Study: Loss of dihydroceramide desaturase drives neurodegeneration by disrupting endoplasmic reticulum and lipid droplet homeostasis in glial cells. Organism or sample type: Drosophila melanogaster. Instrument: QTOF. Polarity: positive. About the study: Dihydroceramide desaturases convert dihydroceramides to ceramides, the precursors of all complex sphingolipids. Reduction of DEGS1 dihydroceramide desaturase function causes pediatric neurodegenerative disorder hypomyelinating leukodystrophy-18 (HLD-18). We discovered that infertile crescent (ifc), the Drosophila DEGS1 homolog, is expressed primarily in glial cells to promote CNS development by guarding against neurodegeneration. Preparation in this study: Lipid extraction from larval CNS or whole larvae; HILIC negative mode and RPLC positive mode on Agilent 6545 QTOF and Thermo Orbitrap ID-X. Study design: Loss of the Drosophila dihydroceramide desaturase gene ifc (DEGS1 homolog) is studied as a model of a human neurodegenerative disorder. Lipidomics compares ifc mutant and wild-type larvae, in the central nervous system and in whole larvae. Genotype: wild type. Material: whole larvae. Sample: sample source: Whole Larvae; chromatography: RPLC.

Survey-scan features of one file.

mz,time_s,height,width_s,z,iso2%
760.560,815,6.7e3,7,1,15
782.448,815,1.8e3,6,-,-
656.426,816,3.3e3,14,-,-
809.467,816,2.9e3,4,1,-
900.452,816,2.2e3,7,1,-
922.433,816,1.5e3,8,1,-
741.466,816,6.1e3,6,1,-
860.463,816,3.0e3,8,-,-
724.992,816,1.8e3,5,-,-
792.475,817,4.9e3,7,1,-
831.607,817,1.8e3,7,1,-
521.442,818,1.5e3,3,-,-
732.481,821,6.9e3,7,1,14
754.462,821,2.0e3,7,1,-
152.107,821,1.5e3,71,-,-
85.051,823,3.0e3,99,-,-
715.452,823,3.1e3,6,1,-
781.485,823,1.3e3,6,-,-
803.467,824,1.9e3,5,1,-
710.497,824,5.0e3,6,1,108
693.469,824,1.5e3,8,1,-
90.119,825,1.4e3,13,-,-
131.112,827,3.0e3,176,-,-
660.460,828,7.5e3,9,-,-
678.408,829,2.2e3,6,1,-
682.442,829,1.8e3,8,1,-
656.426,830,6.2e3,7,1,-
661.463,830,3.5e3,8,1,-
736.491,830,1.5e3,6,-,-
493.422,830,1.7e3,6,1,-
1053.443,832,1.7e3,8,1,-
498.415,832,4.7e3,7,1,-
595.411,832,4.2e3,7,1,-
871.469,832,3.4e3,6,1,-
488.394,832,2.3e3,30,-,-
787.579,832,2.2e3,10,-,-
766.536,833,4.2e3,6,1,15
934.637,833,2.1e3,6,1,-
1031.461,833,1.3e3,7,1,-
877.481,833,7.7e3,7,1,22
945.467,833,1.9e3,6,1,-
519.345,834,6.9e3,8,-,-
140.143,834,1.3e3,45,-,-
786.577,834,4.1e3,10,-,-
886.479,836,1.7e3,13,1,-
766.478,837,5.6e3,12,1,19
818.491,837,2.3e3,9,1,-
741.467,837,7.5e3,6,1,13
719.485,838,3.5e3,6,1,-
763.450,838,2.6e3,6,1,-
835.482,838,1.4e3,7,-,-
820.606,838,1.4e3,7,1,-
653.463,839,3.1e3,7,1,-
780.478,842,3.4e3,6,1,16
802.459,842,1.6e3,6,1,-
682.442,843,2.9e3,7,-,-
142.159,843,1.3e3,62,-,-
304.300,843,2.4e3,108,-,-
952.483,844,1.5e3,7,-,-
463.373,844,1.5e3,6,-,-
792.494,845,7.5e3,6,1,21
861.497,845,2.0e3,7,1,-
844.507,845,3.4e3,7,1,-
812.591,845,2.8e3,7,1,-
912.494,845,1.9e3,8,1,-
738.505,846,6.0e3,8,1,18
498.415,846,4.2e3,8,1,-
822.483,846,3.5e3,6,1,40
131.163,846,2.6e3,220,-,-
801.552,846,2.4e3,6,1,-
255.196,848,1.6e3,6,-,-
240.229,848,1.3e3,44,-,-
303.226,850,1.7e3,32,-,-
691.510,850,4.4e3,9,-,-
612.163,850,3.1e3,6,1,44
502.423,850,2.3e3,11,-,-
52.005,851,1.5e3,34,-,-
462.430,851,1.5e3,10,-,-
670.463,852,1.4e3,6,-,-
164.922,852,1.4e3,16,-,-
113.081,853,2.6e3,91,-,-
648.459,853,2.4e3,8,-,-
561.487,855,1.3e3,13,1,-
138.092,856,2.4e3,201,-,-
767.483,857,8.7e3,6,1,22
745.501,857,5.7e3,5,1,14
708.459,857,3.9e3,12,1,-
716.463,857,3.5e3,7,1,-
789.465,857,3.0e3,6,1,-
846.623,857,1.8e3,6,1,-
836.464,857,1.6e3,6,-,-
730.440,858,1.7e3,8,-,-
736.560,858,2.1e3,7,1,-
491.371,859,2.3e3,9,-,-
101.115,859,1.6e3,102,-,-
903.496,859,4.4e3,7,-,-
512.503,859,2.2e3,17,-,-
897.484,859,1.7e3,6,1,-
492.402,859,1.6e3,12,-,-
123.090,860,2.1e3,68,-,-
118.123,860,2.3e3,49,-,-
283.227,860,1.4e3,7,-,-
524.431,861,3.9e3,7,1,-
904.499,861,2.4e3,7,-,-
545.361,861,7.5e3,7,1,18
88.087,862,3.8e3,140,-,-
806.493,862,2.5e3,15,-,-
498.416,862,2.0e3,8,-,-
94.040,862,1.6e3,6,-,-
503.371,863,8.1e3,7,1,-
519.345,863,5.1e3,6,-,-
692.507,863,3.9e3,7,1,-
652.514,863,1.9e3,6,1,-
288.921,864,1.5e3,26,-,-
90.977,865,1.3e3,11,-,-
797.940,865,4.2e3,5,2,-
870.522,865,2.0e3,6,1,-
64.006,866,1.4e3,38,-,-
838.606,866,1.8e3,7,1,-
818.509,867,4.8e3,6,1,24
764.521,867,4.7e3,5,1,14
495.345,867,4.1e3,3,1,-
764.578,867,3.0e3,12,1,-
834.626,867,2.6e3,12,1,-
765.022,867,2.1e3,3,2,-
828.469,868,1.7e3,11,-,-
474.416,868,5.8e3,6,1,-
748.558,868,2.5e3,11,1,-
846.455,868,2.5e3,11,1,-
807.496,868,1.5e3,14,-,-
756.458,868,1.3e3,11,-,-
840.482,869,1.5e3,13,-,-
902.468,869,6.4e3,10,1,-
1082.247,869,1.6e3,6,-,-
826.473,869,1.4e3,10,-,-
439.379,870,2.6e3,7,-,-
1146.249,870,1.8e3,8,-,-
571.469,870,1.4e3,7,-,-
1075.255,870,1.4e3,6,-,-
783.996,870,1.3e3,7,-,-
1068.272,870,4.9e3,6,1,-
257.211,870,2.6e3,5,-,-
734.994,870,2.3e3,9,-,-
1459.992,870,1.8e3,7,1,83
1120.749,870,1.7e3,7,2,-
1177.233,870,1.5e3,7,-,-
1086.251,870,1.3e3,8,-,-
734.477,871,9.1e3,8,1,14
723.497,871,3.8e3,5,1,-
1416.004,871,3.5e3,5,1,49
1101.259,871,3.1e3,6,2,-
1113.259,871,2.9e3,6,-,-
1109.248,871,2.3e3,5,2,-
1107.743,871,2.0e3,8,2,-
757.488,871,1.6e3,7,1,-
773.499,871,1.6e3,9,-,-
1143.743,871,1.3e3,8,2,-
184.073,871,6.4e3,6,-,-
1419.022,871,5.4e3,5,2,-
1067.270,871,4.4e3,6,2,-
717.018,871,3.2e3,6,-,-
788.474,871,2.9e3,10,-,-
1112.256,871,2.7e3,7,2,-
1082.747,871,1.9e3,6,2,-
1446.998,871,1.6e3,6,-,-
1113.759,871,1.5e3,7,-,-
125.000,871,1.5e3,6,-,-
1434.503,872,3.0e3,6,2,-
1437.990,872,2.5e3,6,1,-
1075.755,872,2.4e3,6,2,-
371.739,872,1.8e3,7,-,-
1498.004,872,1.7e3,7,2,-
1110.750,872,1.5e3,7,-,-
749.504,872,1.4e3,8,2,-
1459.502,872,1.4e3,6,1,107
675.479,872,1.3e3,9,-,-
723.999,872,3.2e3,5,-,-
1068.773,872,2.7e3,7,-,-
1146.749,872,2.4e3,8,2,-
1107.243,872,1.9e3,7,1,-
1086.751,872,1.9e3,6,2,-
1177.736,872,1.7e3,7,2,-
1473.006,872,1.6e3,6,-,-
1103.265,872,1.4e3,7,-,-
1464.514,872,1.4e3,7,2,-
762.529,873,6.3e3,4,-,-
745.489,873,4.9e3,10,-,-
772.500,873,2.3e3,11,-,-
1108.744,873,1.7e3,6,-,-
489.395,873,1.4e3,5,-,-
729.515,873,7.8e3,10,-,-
789.478,873,2.0e3,10,-,-
757.992,873,1.9e3,8,2,-
573.488,874,4.0e3,6,1,-
824.472,874,3.1e3,10,-,-
674.475,874,2.6e3,9,-,-
856.461,874,1.8e3,11,1,-
783.495,874,1.7e3,8,-,-
833.623,874,4.2e3,12,-,-
784.464,875,8.9e3,9,1,43
862.479,875,8.8e3,12,1,11
524.431,875,6.6e3,7,1,18
924.449,875,4.2e3,12,1,16
825.476,875,2.6e3,10,2,-
878.455,875,1.9e3,10,1,-
587.502,875,1.4e3,6,-,-
914.493,875,3.4e3,6,1,-
908.470,875,1.7e3,12,1,-
946.433,875,1.6e3,13,1,-
776.232,876,9.3e3,5,1,61
827.456,876,2.4e3,11,-,-
600.505,876,1.5e3,6,-,-
283.227,876,1.4e3,6,-,-
765.524,876,1.3e3,6,-,-
788.543,876,6.5e3,6,1,16
930.468,876,2.4e3,9,1,-
333.334,876,1.5e3,5,-,-
366.373,876,1.4e3,8,-,-
545.360,877,6.7e3,4,1,16
793.498,877,2.4e3,6,-,-
186.222,877,2.1e3,27,-,-
97.075,877,1.7e3,12,-,-
103.955,877,1.5e3,6,-,-
391.285,877,1.3e3,7,-,-
529.386,877,9.6e3,5,1,-
88.087,877,3.4e3,6,-,-
93.037,877,1.4e3,8,-,-
520.436,878,1.9e3,5,-,-
160.180,878,1.3e3,6,-,-
239.225,878,3.6e3,5,1,34
441.298,878,2.5e3,5,1,-
533.360,878,2.3e3,4,1,-
220.935,878,2.3e3,5,-,-
225.209,878,1.7e3,5,-,-
517.386,879,3.5e3,4,1,-
317.242,879,2.0e3,5,-,-
85.051,879,1.9e3,5,-,-
113.081,879,1.7e3,7,-,-
123.090,879,1.6e3,8,-,-
104.107,879,1.5e3,8,-,-
198.953,879,1.4e3,7,-,-
57.070,879,1.4e3,8,-,-
111.091,879,1.4e3,9,-,-
146.165,879,1.4e3,6,-,-
888.494,880,7.3e3,3,1,14
739.512,880,7.2e3,3,2,-
655.478,880,5.9e3,5,1,-
859.639,880,4.0e3,18,1,-
853.473,880,2.6e3,3,-,-
940.508,880,1.9e3,4,1,-
568.459,880,1.6e3,4,-,-
956.482,880,1.4e3,3,1,-
810.480,881,8.2e3,3,-,-
1456.034,881,2.5e3,4,1,-
836.481,881,2.3e3,15,-,-
882.477,881,1.7e3,3,1,-
1104.278,881,3.9e3,3,2,-
822.513,881,3.6e3,4,-,-
729.023,881,2.0e3,3,-,-
761.009,881,1.5e3,4,-,-
1185.272,881,1.5e3,3,1,-
1434.051,882,6.0e3,6,1,41
1151.279,882,3.2e3,12,-,-
384.747,882,1.7e3,14,-,-
951.467,882,1.7e3,3,-,-
1159.772,882,1.4e3,3,1,-
814.489,882,2.8e3,15,-,-
1141.786,882,2.7e3,12,-,-
774.575,882,2.1e3,18,-,-
1458.043,882,1.9e3,5,2,-
1146.267,882,1.8e3,13,-,-
1469.545,882,1.8e3,4,2,-
1216.758,882,1.7e3,14,-,-
1119.792,882,1.7e3,12,-,-
1147.767,882,1.6e3,4,2,-
784.506,882,1.5e3,4,-,-
1141.285,883,4.4e3,12,-,-
1140.283,883,3.8e3,13,-,-
1511.531,883,1.7e3,11,2,-
775.518,883,1.7e3,13,-,-
1525.038,883,1.7e3,11,-,-
749.512,883,4.3e3,11,-,-
1513.535,883,2.0e3,10,1,-
788.544,884,4.5e3,4,-,-
1125.774,884,1.8e3,12,2,-
1517.046,884,1.7e3,11,-,-
799.514,884,1.6e3,15,-,-
636.460,884,6.7e3,8,1,-
1516.546,884,2.0e3,11,-,-
1106.292,885,6.5e3,11,2,-
750.014,885,3.8e3,11,2,-
1114.277,885,2.2e3,9,2,-
1533.031,885,2.1e3,7,-,-
1479.543,885,1.7e3,10,2,-
1486.054,885,1.4e3,11,-,-
184.073,885,7.8e3,11,-,-
1539.044,885,1.8e3,7,1,-
1533.531,885,1.7e3,8,-,-
1512.533,885,1.6e3,10,2,-
1561.025,885,1.4e3,3,1,-
743.033,886,3.9e3,12,-,-
1522.036,886,2.3e3,7,2,-
1583.012,886,1.4e3,5,-,-
831.499,886,6.9e3,8,1,-
1146.768,886,2.2e3,13,-,-
1167.765,886,2.1e3,9,1,-
1514.037,886,2.0e3,10,-,-
1140.784,887,4.9e3,13,-,-
1152.283,887,2.8e3,12,-,-
1550.034,887,1.9e3,13,1,-
783.506,887,1.8e3,13,2,-
1534.035,887,1.4e3,3,-,-
1205.767,887,1.4e3,12,-,-
716.522,887,5.5e3,7,1,-
798.512,887,3.2e3,15,-,-
1142.286,887,1.6e3,7,-,-
1550.536,887,1.4e3,13,-,-
761.009,887,1.4e3,8,-,-
1168.266,888,1.8e3,10,2,-
1147.768,888,1.6e3,7,-,-
1151.780,888,3.2e3,13,1,-
1125.273,888,1.6e3,12,-,-
366.373,888,1.6e3,12,-,-
776.019,888,1.5e3,13,2,-
1119.292,889,4.4e3,13,-,-
853.475,889,1.9e3,11,-,-
283.227,889,3.9e3,6,-,-
1159.773,889,1.8e3,7,2,-
1185.271,889,1.5e3,7,2,-
789.593,890,8.1e3,19,-,-
928.483,890,5.3e3,16,-,-
1147.269,890,2.2e3,13,-,-
1227.749,890,1.3e3,4,-,-
465.394,890,6.2e3,6,1,-
714.505,890,2.0e3,8,-,-
815.493,890,1.7e3,16,-,-
1468.035,890,1.7e3,5,1,-
1216.257,890,1.5e3,8,1,-
1486.534,890,1.3e3,5,2,-
760.495,891,5.1e3,6,1,-
950.464,891,3.0e3,17,1,-
850.488,891,2.5e3,16,-,-
851.492,891,2.4e3,14,2,-
1498.025,891,1.7e3,12,-,-
1160.776,891,1.4e3,7,-,-
257.211,891,5.8e3,6,1,-
929.486,891,3.3e3,16,1,-
866.496,891,1.5e3,6,-,-
872.471,892,2.3e3,16,-,-
882.478,892,1.5e3,8,1,-
1186.273,892,1.5e3,7,-,-
1469.544,892,1.3e3,3,2,-
837.497,893,8.2e3,11,1,16
810.481,893,6.9e3,6,1,49
521.360,893,4.0e3,7,1,-
85.910,893,1.5e3,9,-,-
934.486,893,1.5e3,8,1,-
1456.032,893,1.4e3,6,1,79
391.284,893,1.4e3,9,-,-
888.494,894,6.5e3,10,1,15
512.430,894,2.5e3,21,1,-
1104.278,894,2.4e3,7,1,-
517.386,894,1.9e3,6,-,-
186.222,894,1.7e3,10,-,-
790.595,894,2.9e3,18,1,-
464.446,894,2.2e3,6,-,-
729.023,895,1.9e3,7,-,-
1436.054,895,1.4e3,6,-,-
482.457,895,4.3e3,6,1,-
1392.005,895,3.9e3,6,1,42
1226.806,895,2.2e3,12,1,32
118.123,895,1.8e3,11,-,-
740.015,896,3.3e3,7,-,-
504.439,896,3.1e3,5,1,-
368.425,896,2.0e3,15,-,-
131.111,896,1.7e3,9,-,-
1413.987,896,3.8e3,5,1,39
940.510,896,3.0e3,8,1,-
1435.975,896,2.4e3,5,1,-
85.051,896,1.7e3,7,-,-
774.427,896,1.6e3,6,-,-
520.433,896,1.4e3,7,-,-
444.405,897,4.5e3,5,1,-
873.484,897,2.4e3,9,1,-
523.470,897,2.2e3,6,1,-
239.225,897,1.7e3,5,-,-
88.087,897,1.7e3,11,-,-
521.456,897,1.0e4,6,1,-
742.479,897,7.3e3,6,1,20
427.378,897,6.1e3,5,1,-
749.579,897,3.6e3,5,1,-
762.575,897,2.9e3,6,-,-
1345.925,897,2.9e3,4,1,37
57.070,897,1.5e3,8,-,-
512.503,897,1.4e3,12,-,-
1367.908,897,1.3e3,4,1,-
706.440,898,8.6e3,5,1,10
763.595,898,7.9e3,6,1,-
700.431,898,6.0e3,5,1,17
879.495,898,3.4e3,8,1,23
